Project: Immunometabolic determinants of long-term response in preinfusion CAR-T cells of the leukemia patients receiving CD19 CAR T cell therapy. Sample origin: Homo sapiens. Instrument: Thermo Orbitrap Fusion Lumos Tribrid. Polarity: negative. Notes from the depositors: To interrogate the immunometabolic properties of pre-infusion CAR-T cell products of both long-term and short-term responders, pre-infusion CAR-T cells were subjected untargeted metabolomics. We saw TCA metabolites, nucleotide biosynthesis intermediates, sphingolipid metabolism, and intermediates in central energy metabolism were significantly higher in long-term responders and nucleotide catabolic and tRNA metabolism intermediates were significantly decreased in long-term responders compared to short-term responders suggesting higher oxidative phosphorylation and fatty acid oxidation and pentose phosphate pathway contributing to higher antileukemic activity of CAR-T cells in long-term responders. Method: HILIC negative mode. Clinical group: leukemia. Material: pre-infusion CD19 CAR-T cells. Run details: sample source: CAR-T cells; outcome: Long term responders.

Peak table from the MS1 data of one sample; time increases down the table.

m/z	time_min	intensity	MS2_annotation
83.0250	1.88	1.1e6	C3H3N2O-
134.0472	1.88	5.2e5
232.9246	1.94	3.8e5
135.9451	1.95	5.2e6
137.9405	1.95	2.0e6
202.0898	2.02	4.2e5
134.0472	2.08	5.0e5
116.9285	2.10	3.7e6
159.9392	2.10	4.7e5
129.0557	2.10	4.6e5	C6H9O3-
121.0295	2.10	3.8e5
134.0472	2.14	5.4e5
115.0400	2.14	3.3e5
202.0900	2.14	4.0e5
119.0170	2.15	6.0e5
85.0045	2.19	1.4e6	C2HN2O2-
119.0170	2.22	5.9e5
202.0897	2.22	3.4e5
93.0094	2.26	3.3e5
202.0643	2.27	3.4e5
135.9453	2.28	3.9e6
75.0087	2.28	3.8e5
172.9578	2.30	3.3e5
119.0170	2.31	6.0e5
119.0170	2.35	6.0e5
85.0044	2.40	1.3e6
116.9285	2.42	3.4e6
134.0472	2.43	5.1e5	C5H5N5 [M-H]-
202.0899	2.45	5.1e5
119.0170	2.46	6.2e5
182.9886	2.46	3.7e5	C3HF6O2-
75.0087	2.46	3.4e5
112.9856	2.49	8.3e6
288.9956	2.49	2.5e6
285.9998	2.49	7.2e5
202.0903	2.50	3.3e5
75.0087	2.52	3.6e5
115.0400	2.52	3.2e5
111.0200	2.53	5.6e5	C4H3N2O2-
135.9452	2.60	3.5e6
116.9285	2.60	3.1e6
119.0169	2.60	5.6e5
134.0472	2.60	5.3e5	C5H5N5 [M-H]-
115.0400	2.60	3.2e5
85.0044	2.66	1.4e6	C2HN2O2-
116.9285	2.69	3.1e6
85.0044	2.71	1.3e6	C2HN2O2-
115.0400	2.73	3.2e5
202.0899	2.74	3.6e5
116.9285	2.77	3.0e6
75.0087	2.77	3.6e5
115.0400	2.77	3.3e5
78.9188	2.78	1.1e6
119.0170	2.78	5.8e5
85.0044	2.84	1.4e6	C2HN2O2-
135.9452	2.87	2.8e6
75.0087	2.89	3.3e5
116.9285	2.92	2.8e6
80.9168	2.92	1.2e6
75.0087	2.92	3.6e5
78.9189	2.93	1.1e6
202.0894	2.95	3.6e5
115.0400	2.95	3.5e5
75.0087	3.06	3.3e5
112.9856	3.07	7.3e6
135.9451	3.08	2.8e6
115.0400	3.10	3.3e5
101.0244	3.17	4.9e5	C4H5O3-
115.0400	3.19	3.3e5
75.0087	3.21	3.5e5
116.9285	3.22	2.4e6
134.0472	3.22	5.9e5	Adenine, C5H5N5 [M-H]-
202.0900	3.32	3.4e5
119.0170	3.36	6.7e5
116.9285	3.37	2.1e6
115.0400	3.41	3.3e5
202.0892	3.41	3.2e5
112.9856	3.44	6.5e6
115.0400	3.44	3.3e5
85.0044	3.46	1.4e6	C2HN2O2-
202.0897	3.48	4.4e5
115.0400	3.52	3.4e5
75.0087	3.53	3.7e5
160.9355	3.54	3.9e5
85.0044	3.56	1.4e6
135.9452	3.63	2.0e6
116.9285	3.63	1.7e6
164.0433	3.64	1.0e6
202.0899	3.65	3.4e5
85.0044	3.70	1.4e6	C2HN2O2-
134.0472	3.73	5.5e5	Adenine, C5H5N5 [M-H]-
155.0017	3.74	8.7e5
119.0170	3.74	6.7e5
75.0087	3.79	3.5e5
134.0472	3.83	5.5e5	Adenine, C5H5N5 [M-H]-
85.0044	3.85	1.4e6
119.0170	3.85	7.1e5
135.9452	3.87	1.4e6
202.0643	3.87	4.2e5
202.0902	3.93	3.4e5
155.0017	3.95	8.4e5
134.0472	3.95	5.2e5	Adenine, C5H5N5 [M-H]-
85.0044	4.00	1.4e6	C2HN2O2-
202.0894	4.00	3.8e5
112.9856	4.04	4.6e6
202.0643	4.04	3.6e5
87.0087	4.12	3.3e5
85.0044	4.13	1.4e6	C2HN2O2-
202.0899	4.15	3.4e5
87.0087	4.21	3.4e5
75.0087	4.24	3.6e5
135.0312	4.26	6.9e5	C5H3N4O-
87.0087	4.27	3.5e5
293.1757	4.28	5.0e5	C17H25O4-
75.0087	4.28	3.4e5
122.0840	4.31	5.3e5
202.0900	4.31	4.2e5
87.0087	4.36	3.6e5
134.0472	4.40	1.9e6	Adenine, C5H5N5 [M-H]-
119.0170	4.41	6.6e5
234.9757	4.41	3.3e5
141.0169	4.45	6.0e5
87.0087	4.47	4.1e5
75.0087	4.55	3.6e5
122.0840	4.58	5.3e5
135.0312	4.69	9.9e5	C5H3N4O-
248.0799	4.71	3.4e5
116.9285	4.73	3.6e5
98.0247	4.79	4.3e5
207.0851	4.80	1.3e6
87.0087	4.83	3.7e5
245.0930	4.93	3.2e5	C13H13N2O3-
119.0170	5.00	4.9e5
172.9578	5.09	8.1e5
232.9245	5.09	6.6e5
119.0170	5.09	5.0e5
217.0028	5.09	4.2e5
256.9609	5.09	3.2e5
116.9285	5.11	5.8e5
170.8332	5.12	6.6e5
168.8362	5.12	4.2e5
172.8305	5.12	3.6e5
255.8221	5.13	2.3e6
257.8190	5.13	2.3e6
259.8160	5.13	7.5e5
245.0930	5.13	6.8e5	C13H13N2O3-
263.9496	5.13	5.4e5
92.9280	5.14	5.3e5
153.8686	5.14	4.4e5
197.8083	5.15	2.2e6
195.8112	5.15	1.8e6
94.9251	5.15	3.9e5
162.8424	5.15	3.5e5
164.8392	5.15	3.4e5
162.8392	5.36	1.2e6
160.8422	5.37	1.3e6
164.8363	5.40	3.7e5
267.0734	5.43	6.7e5
89.0245	5.49	1.0e6	C3H5O3-
116.0354	5.53	3.3e5
102.0197	5.54	3.6e5	C3H4NO3-
87.0088	5.55	3.4e5
112.9993	5.56	8.0e5
206.1012	5.58	6.0e5
75.0087	5.59	1.2e6
151.0708	5.59	1.2e6
88.0041	5.60	1.2e6
121.0445	5.60	1.1e6
128.0354	5.60	7.3e5	C5H6NO3-
89.0246	5.64	1.0e6	C3H5O3-
134.8947	5.68	3.6e6
136.8917	5.68	1.2e6
135.8948	5.68	4.2e5
92.9280	5.69	1.2e6
94.9251	5.69	8.6e5
153.8687	5.69	6.2e5
119.0350	5.69	5.1e5
155.8657	5.69	4.0e5
197.8083	5.70	1.5e6
195.8112	5.70	1.2e6
116.9286	5.70	8.5e5
194.9060	5.70	4.3e5
119.0170	5.70	3.6e5
89.0244	5.71	1.8e6	C3H5O3-
257.8191	5.71	1.2e6
255.8221	5.71	1.2e6
259.8160	5.71	3.9e5
263.9497	5.73	5.1e5
89.0244	5.76	6.1e6
119.0171	5.77	8.2e5
89.0245	5.79	6.0e6
208.9343	5.80	1.9e6
210.9314	5.80	8.0e5
286.9119	5.80	7.7e5
250.9815	5.80	3.2e5
232.9246	5.81	8.6e5
89.0245	5.83	3.5e6
117.0194	5.85	1.3e6
89.0246	5.89	3.2e6
141.0170	5.95	1.7e6
148.0486	5.97	4.7e5
89.0244	6.00	5.6e6
88.0041	6.00	4.5e5
112.9992	6.01	4.7e5
88.0040	6.03	4.3e5
165.0750	6.05	2.6e7
148.0486	6.05	1.2e6
112.9993	6.05	4.9e5
164.0718	6.05	4.0e5
287.9941	6.06	2.7e6
247.0780	6.06	1.7e6
223.0336	6.06	5.8e5	C7H6F3N2O3-
353.1393	6.06	5.7e5
202.0643	6.06	3.2e5
119.0170	6.08	5.9e5
89.0244	6.09	2.3e6
116.9286	6.10	6.7e5
119.0170	6.11	5.5e5
141.0169	6.13	3.5e6
112.9993	6.14	5.1e5
88.0040	6.15	5.0e5
128.0353	6.15	3.6e5	C5H6NO3-
89.0244	6.16	1.5e6	C3H5O3-
172.9578	6.20	9.4e5
119.0170	6.21	4.7e5
119.0350	6.21	5.5e5
146.9660	6.25	9.2e5
225.0295	6.29	7.0e5
309.0422	6.30	1.9e6
206.0218	6.30	1.1e6
203.0473	6.30	3.9e5
453.0760	6.30	3.4e5
287.0601	6.30	1.3e6
265.0780	6.31	4.3e6
121.0444	6.32	9.2e7
77.0546	6.32	9.0e6
122.0477	6.32	4.6e6
102.0277	6.32	1.8e6
120.0385	6.32	1.7e6
202.0878	6.32	4.9e5
317.0865	6.33	1.5e6
339.0684	6.33	1.2e6
202.0900	6.33	5.0e5
290.0038	6.33	3.4e5
295.1045	6.34	1.4e6
117.0195	6.34	1.3e6
75.0089	6.34	7.8e5
86.0514	6.34	7.0e5
151.0708	6.35	5.7e7
106.0777	6.35	3.2e6
88.0671	6.35	2.5e6
150.0676	6.35	2.4e6
201.9982	6.35	3.7e5
347.1127	6.36	1.2e6
325.1308	6.36	5.6e5
173.0527	6.37	2.9e6
369.0945	6.37	1.6e6
202.0643	6.37	4.4e5
123.0487	6.38	3.5e5
217.0482	6.39	1.6e6
255.0556	6.39	1.0e6
119.0172	6.40	4.7e5
141.0169	6.43	1.0e7
223.0199	6.43	4.1e5
85.0044	6.44	7.2e5
88.0040	6.44	4.2e5
268.0801	6.44	4.7e5
116.9286	6.45	3.3e5
186.0772	6.47	3.2e6	C8H12NO4-
172.9579	6.47	7.6e5
146.9660	6.47	6.7e5
232.9246	6.47	5.4e5
88.0040	6.47	4.5e5
208.9343	6.47	3.4e5
128.0354	6.47	3.2e5
112.9993	6.50	4.4e5
119.0171	6.51	6.4e5
189.0267	6.51	3.5e5
181.0719	6.52	3.9e6	C6H14O6 [M-H]-
336.9711	6.54	3.4e5
156.9908	6.55	4.6e7
352.9447	6.55	3.6e6
450.9220	6.55	2.0e6
254.9677	6.55	1.6e6
548.8991	6.55	8.0e5
142.9752	6.55	5.4e5
646.8768	6.55	5.1e5
132.9465	6.55	4.6e5
108.9020	6.55	4.1e5
119.0170	6.60	5.9e5
221.0306	6.60	5.9e5
85.0043	6.66	6.4e5
146.9660	6.72	9.0e5
141.0171	6.74	4.3e6
121.0447	6.74	1.2e6
146.9660	6.76	8.8e5
88.0040	6.76	5.3e5
112.9993	6.77	4.8e5
172.9579	6.80	1.8e6
119.0170	6.80	5.6e5
154.9474	6.80	4.1e5
287.9942	6.81	2.2e6
128.0354	6.81	4.2e5	C5H6NO3-
171.0663	6.82	3.4e5
124.1219	6.83	9.5e6
206.1246	6.83	1.0e6
117.0194	6.83	8.5e5
112.9993	6.83	4.7e5
181.0718	6.84	2.0e6
131.0350	6.84	1.4e6
217.0482	6.86	8.0e5
103.0037	6.86	5.1e5
112.9993	6.86	4.5e5
186.0772	6.88	2.1e6	C8H12NO4-
232.9246	6.88	9.4e5
208.9343	6.88	4.8e5
124.0074	6.89	4.5e6	C2H7NO3S [M-H]-
112.9856	6.89	1.8e6
75.0087	6.89	1.3e6
119.0350	6.89	6.4e5
155.0018	6.89	5.3e5
119.0170	6.90	7.4e5
206.0097	6.90	4.5e5
237.0913	6.90	4.4e5	4-(2-Hydroxyethyl)-1-piperazineethanesulfonic acid, C8H18N2O4S [M-H]-
134.0473	6.91	9.4e5	Adenine, C5H5N5 [M-H]-
116.9724	6.92	7.0e5
221.0306	6.92	6.7e5
143.0209	6.94	2.0e6
141.0100	6.94	1.0e6
202.1085	6.96	6.4e5
116.9725	6.97	1.9e6
124.0074	6.97	1.2e6	C2H7NO3S [M-H]-
362.9819	6.97	1.0e6
202.0410	6.97	8.7e5
537.0169	6.97	8.4e5
280.9785	6.97	8.1e5
118.9695	6.97	6.1e5
202.1121	6.97	5.8e5
526.9881	6.97	3.5e5
199.0233	6.97	3.4e5
305.0230	6.98	1.1e8
387.0261	6.98	9.2e7
469.0291	6.98	5.5e7
551.0325	6.98	3.7e7
633.0363	6.98	2.3e7
715.0396	6.98	1.3e7
373.0106	6.98	1.6e6
202.4741	6.98	1.4e6
202.1057	6.98	7.9e5
209.0038	6.98	7.2e5
444.9852	6.98	5.7e5
141.2469	6.98	4.6e5
141.0169	6.99	3.5e8
223.0199	6.99	5.7e7
127.0013	6.99	4.0e6
202.0931	6.99	3.7e6
202.0882	6.99	3.1e6
291.0075	6.99	1.9e6
127.9966	6.99	5.9e5
701.0243	6.99	3.5e5
202.0900	7.00	6.2e6
797.0432	7.00	3.6e6
202.1025	7.00	1.2e6
201.6861	7.00	1.1e6
455.0141	7.00	1.0e6
89.8136	7.00	4.6e5
140.7865	7.00	3.3e5
202.0644	7.01	5.7e6
202.0962	7.01	2.8e6
471.0343	7.01	1.7e6
201.9986	7.01	1.5e6
201.6818	7.01	1.2e6
202.0519	7.01	9.8e5
201.0712	7.01	8.5e5
619.0203	7.01	5.1e5
387.0023	7.01	3.3e5
202.0993	7.02	1.6e6
202.0483	7.03	1.0e6
201.3515	7.03	5.7e5
202.8099	7.03	5.0e5
134.0473	7.07	8.0e5	Adenine, C5H5N5 [M-H]-
119.0170	7.10	9.9e5
85.0043	7.10	5.2e5
194.9889	7.13	3.2e5
221.0305	7.14	1.3e6
119.0170	7.14	1.2e6
121.0444	7.14	8.5e5
179.0381	7.14	5.5e5	C6H11O4S-
143.9913	7.14	4.8e5
117.0193	7.15	5.3e5
119.0349	7.20	5.7e5
124.1219	7.20	5.4e5
151.0707	7.22	1.1e6
483.1006	7.22	3.7e5
173.0526	7.22	3.5e5
75.0087	7.23	5.7e5
85.0043	7.25	5.8e5
124.1219	7.27	4.6e5
85.0043	7.28	6.0e5
237.0912	7.36	3.2e7
